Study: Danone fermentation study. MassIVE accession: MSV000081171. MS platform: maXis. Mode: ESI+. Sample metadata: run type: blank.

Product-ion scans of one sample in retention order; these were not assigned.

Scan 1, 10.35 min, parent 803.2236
803.2238 100
801.5696 21
801.2383 13
800.8987 5
737.5032 5
117.0897 4
554.3708 4
679.4613 4
795.5396 4
87.0435 4

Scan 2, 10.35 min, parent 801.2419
801.2331 100
389.2523 33
117.0886 29
496.3341 23
795.5471 23
679.4623 20
737.5079 20
186.1227 19
799.5787 17
583.3882 17

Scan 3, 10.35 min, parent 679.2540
365.1352 100
337.1041 49
663.4535 27
677.4064 22
366.1378 18
495.2629 15
439.2013 15
607.3914 14
338.1078 12
551.3295 11

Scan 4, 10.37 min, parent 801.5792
801.5747 100
496.3370 51
496.8315 36
563.3787 35
447.2958 31
389.2547 31
467.3073 30
438.2883 30
795.5466 30
505.3366 29

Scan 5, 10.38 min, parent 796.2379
793.4948 100
117.0907 56
467.3075 48
794.4894 38
505.3363 36
447.2906 35
101.0976 30
305.8740 30
496.3381 29
793.2039 29

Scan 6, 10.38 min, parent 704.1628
365.1372 100
366.1386 27
230.9881 7
701.4103 7
701.4534 6
158.9632 6
702.4979 6
225.0449 5
175.1353 5
374.3662 5

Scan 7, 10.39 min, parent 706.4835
365.1372 100
366.1397 19
704.9693 10
337.1058 8
704.1459 8
704.4838 8
367.1575 6
365.0880 6
336.9748 5
687.4823 5

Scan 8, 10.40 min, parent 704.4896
365.1364 100
366.1411 16
117.0902 12
337.1084 12
81.0352 12
175.1321 12
258.1609 10
505.3378 9
702.8369 9
701.4929 9

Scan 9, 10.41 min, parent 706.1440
365.1368 100
706.1428 39
703.8205 14
366.1399 13
704.1553 13
704.4738 12
117.0903 8
244.1642 5
175.1312 4
81.0313 4

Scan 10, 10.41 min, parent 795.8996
793.4919 100
737.5006 26
467.3071 25
525.3478 23
447.2960 22
389.2479 20
496.3345 20
215.1411 20
115.0763 18
583.3894 15

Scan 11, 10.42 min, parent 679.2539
365.1356 100
337.1040 48
366.1400 19
677.4107 17
338.1087 15
663.4515 11
495.2604 8
552.3313 6
551.3273 5
631.3940 4

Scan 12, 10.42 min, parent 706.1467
365.1352 100
706.1424 60
704.4850 18
366.1355 13
117.0902 9
81.0316 8
87.0448 7
702.4992 6
229.1413 6
226.9488 6

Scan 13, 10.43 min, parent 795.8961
793.4908 100
496.3326 55
737.5006 50
447.2912 50
505.3378 45
583.3917 40
233.1744 39
380.2448 37
409.2693 36
117.0911 35

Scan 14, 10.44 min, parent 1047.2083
1047.2111 100
1044.7291 18
1045.2290 11
1044.2446 10
87.0417 9
752.3109 8
1025.2070 6
341.1956 6
1023.7204 5
1024.1925 4

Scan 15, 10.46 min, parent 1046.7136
1046.7128 100
1044.7328 25
1044.2269 18
1024.2277 6
87.0414 6
1023.6973 5
203.1257 4
1044.1732 4
475.2939 4
1023.7504 4

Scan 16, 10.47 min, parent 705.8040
705.8044 100
365.1355 80
366.1364 20
87.0442 17
704.1505 15
200.1203 9
117.0904 8
81.0289 8
703.8173 7
305.8733 6

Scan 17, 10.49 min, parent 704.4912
365.1346 100
87.0440 33
704.4899 19
229.1454 17
366.1358 16
117.0906 15
81.0321 11
175.1292 9
337.1102 8
701.1245 8

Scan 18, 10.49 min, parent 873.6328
559.5185 100
560.5198 32
559.4613 9
561.5273 7
337.1023 6
871.0761 5
871.5880 5
870.5839 4
870.1103 4
871.2533 4

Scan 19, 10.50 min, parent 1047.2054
1047.2042 100
1044.7256 22
1044.2258 19
1045.2236 14
87.0438 11
1024.2008 7
1023.6809 6
1045.6455 4
1024.7050 4
117.0895 4

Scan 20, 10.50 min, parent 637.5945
101.0704 100
282.2778 26
337.1011 14
283.2669 8
102.0709 7
635.3452 7
158.9709 6
337.2058 5
537.5251 5
87.0279 5

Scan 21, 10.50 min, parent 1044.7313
1044.7307 100
1024.6873 23
87.0415 22
1042.2578 20
1024.1986 18
255.1565 14
203.1279 10
1023.7024 10
1024.6039 9
559.4937 8

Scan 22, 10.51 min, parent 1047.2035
1047.2084 100
1044.7269 26
1044.2294 22
1045.2374 18
87.0429 6
1044.6553 5
1024.1862 3
1024.7039 3
1023.7078 3
1024.7350 3

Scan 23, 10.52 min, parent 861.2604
861.2672 100
803.5634 34
803.2253 30
802.8849 22
859.5988 12
175.1341 10
803.8972 9
560.5394 9
859.2708 8
804.2182 8

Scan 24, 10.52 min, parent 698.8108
559.5152 100
560.5247 51
87.0444 50
117.0920 29
696.4727 27
233.1747 27
258.1643 26
695.2303 25
695.9767 23
695.5060 21

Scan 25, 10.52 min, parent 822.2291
802.8875 100
803.2323 92
822.2243 87
819.8986 55
820.5466 54
803.5612 51
820.2307 41
803.8978 38
159.1369 16
117.0907 15

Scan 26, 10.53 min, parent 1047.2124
1047.2102 100
1045.2375 23
1044.7289 22
1044.2345 19
87.0451 13
1024.2061 6
203.1275 5
1023.6940 4
81.0313 4
1024.7191 3

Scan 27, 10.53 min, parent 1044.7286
87.0447 100
1044.7302 39
1023.7162 30
1024.7085 22
1025.1991 20
1042.6869 17
81.0313 16
117.0939 15
1042.7390 14
1024.2257 13

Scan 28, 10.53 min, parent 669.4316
667.4511 100
669.4340 71
667.7879 53
667.1053 27
273.1855 16
666.6547 12
647.4323 12
175.1354 11
337.1048 10
158.9665 10

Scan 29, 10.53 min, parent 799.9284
795.5495 100
117.0906 95
447.2921 93
496.3279 66
496.8339 65
467.3099 58
554.3724 58
796.5587 57
505.3361 55
525.3489 55

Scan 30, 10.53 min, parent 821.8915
821.8944 100
802.8826 78
803.2210 66
803.5557 45
819.9172 41
820.2319 29
803.9005 21
819.5698 17
819.3981 14
87.0451 14

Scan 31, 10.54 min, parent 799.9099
99.0800 100
795.5530 86
325.2234 82
737.5046 77
525.3561 69
554.3675 68
796.5520 65
380.2467 64
409.2709 61
496.3365 61

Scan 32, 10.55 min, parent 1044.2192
1044.2343 100
1023.6948 82
87.0494 62
1024.2180 61
359.2034 41
288.7054 40
698.9755 40
803.8906 40
591.3696 37
1039.6030 36

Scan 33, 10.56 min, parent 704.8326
365.1365 100
81.0301 30
366.1404 30
704.8295 28
87.0438 22
703.0007 16
117.0929 15
215.1461 12
273.1816 12
702.8334 11

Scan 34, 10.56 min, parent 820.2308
820.2418 100
802.8940 99
816.0652 76
818.5785 60
816.5775 57
685.4276 56
81.0303 41
817.0804 34
815.9722 33
770.0980 32

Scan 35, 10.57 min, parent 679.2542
365.1359 100
337.1051 51
366.1368 26
677.4124 25
338.1078 8
663.4572 6
495.2662 6
676.4487 5
607.3892 4
675.9509 3

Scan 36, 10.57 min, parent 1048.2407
1046.7058 100
1048.2291 84
1045.2465 27
1044.7334 25
87.0449 12
1044.2367 11
1046.2511 7
1024.1968 7
1023.6945 6
1045.7352 6

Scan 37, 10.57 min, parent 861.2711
861.2654 100
803.5527 29
859.6276 24
803.2292 18
859.2858 14
802.8856 11
559.5170 8
858.9446 8
795.5477 7
87.0435 7

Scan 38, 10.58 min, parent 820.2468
816.5663 100
802.8858 88
803.2141 84
816.0444 60
820.2392 56
87.0448 56
803.5569 50
806.2240 41
818.0764 41
337.1096 35

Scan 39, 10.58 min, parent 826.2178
822.5653 100
803.5599 95
822.2225 88
802.8897 84
803.2139 74
822.8922 49
821.8986 41
823.5494 40
803.8851 38
823.2347 32

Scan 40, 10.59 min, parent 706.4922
706.4851 100
365.1361 53
704.4828 12
117.0905 9
366.1369 9
704.8269 8
704.1485 7
175.1344 6
703.8237 5
233.1750 4

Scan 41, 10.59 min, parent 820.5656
803.2180 100
802.8865 97
820.5623 63
87.0433 43
818.5659 33
817.0979 29
803.5514 29
803.8941 28
685.4332 23
101.0954 21

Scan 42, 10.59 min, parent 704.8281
365.1351 100
117.0904 24
366.1412 24
215.1448 19
87.0444 18
186.1227 18
704.8218 17
389.2524 12
255.1577 12
702.4981 8

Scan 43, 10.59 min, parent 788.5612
786.5392 100
786.0248 74
785.5223 70
787.0364 50
124.0844 47
718.6364 40
117.0911 37
233.1748 23
157.1210 21
273.1835 16

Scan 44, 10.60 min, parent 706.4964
365.1368 100
366.1401 20
117.0925 16
704.8239 14
704.4842 10
704.9741 10
186.1243 8
87.0437 8
273.1855 8
703.8075 7

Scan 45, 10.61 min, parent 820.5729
820.5677 100
802.8865 70
818.5750 50
803.2370 47
803.5592 41
816.5756 32
817.0617 23
803.3676 22
818.2360 22
117.0913 20

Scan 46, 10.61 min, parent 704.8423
365.1345 100
366.1383 22
704.8365 20
87.0461 16
99.0826 11
117.0903 8
175.1324 8
690.4646 7
233.1738 7
690.7952 6

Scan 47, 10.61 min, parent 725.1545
685.4332 100
686.4506 30
725.1478 27
87.0429 8
721.4951 7
687.4353 7
722.5055 7
117.0907 6
723.1534 6
723.5085 6

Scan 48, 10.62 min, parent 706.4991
365.1360 100
366.1397 32
704.8293 18
704.4906 13
87.0450 13
704.1525 10
157.1235 9
233.1753 7
313.1961 7
267.1759 7

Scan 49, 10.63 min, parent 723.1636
685.4351 100
686.4360 30
721.4910 17
145.0874 16
723.1549 13
720.4860 9
721.1459 9
719.4942 8
81.0304 8
365.1311 7

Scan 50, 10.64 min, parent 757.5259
757.5161 100
754.5397 23
753.7767 22
445.2299 19
145.0891 18
316.7070 12
505.3254 11
754.8586 11
365.1276 10
342.9059 10

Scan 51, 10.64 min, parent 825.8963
822.2252 100
803.2205 88
822.5631 83
803.5480 61
821.8949 60
803.8898 45
802.8777 37
823.2237 31
822.9093 22
823.5422 19

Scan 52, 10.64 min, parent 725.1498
685.4326 100
686.4402 44
725.1468 39
723.4918 26
87.0432 20
721.5215 9
687.4413 9
723.1638 9
186.1263 7
81.0307 7

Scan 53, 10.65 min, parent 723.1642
685.4358 100
686.4346 37
723.1583 17
721.5056 17
87.0434 14
200.1200 13
721.4478 12
706.1500 10
719.9855 10
439.2070 8

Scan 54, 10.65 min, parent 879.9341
879.9329 100
878.2823 79
877.9432 57
876.6199 56
803.2083 44
861.2446 42
337.1022 33
135.0044 29
876.9744 28
861.5851 27

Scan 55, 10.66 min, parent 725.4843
685.4326 100
725.4891 76
686.4365 33
723.1660 16
723.5024 16
87.0422 11
722.4984 10
663.4523 10
723.8306 9
687.4349 8

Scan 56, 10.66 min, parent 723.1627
685.4380 100
686.4351 50
721.4943 45
719.4940 24
723.1669 18
81.0304 17
684.4632 16
720.5016 15
115.0772 13
315.2129 10

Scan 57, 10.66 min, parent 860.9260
860.9254 100
859.2807 39
803.2164 34
803.5527 25
802.8865 19
857.6668 12
859.0964 11
467.3086 11
858.5954 11
857.9400 11

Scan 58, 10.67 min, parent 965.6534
965.6571 100
963.6883 52
961.6833 34
961.1528 33
962.1592 30
365.1335 23
943.1564 22
962.6559 22
337.1000 20
921.6014 20

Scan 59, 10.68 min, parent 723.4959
685.4296 100
686.4411 31
721.4937 24
723.4988 22
87.0438 18
145.0894 15
117.0896 13
81.0314 13
706.8222 12
551.3256 11

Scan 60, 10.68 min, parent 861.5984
861.6009 100
803.2213 31
803.5471 21
859.6129 19
859.9500 17
737.5030 8
802.8949 8
803.8682 7
803.8927 7
81.0322 7
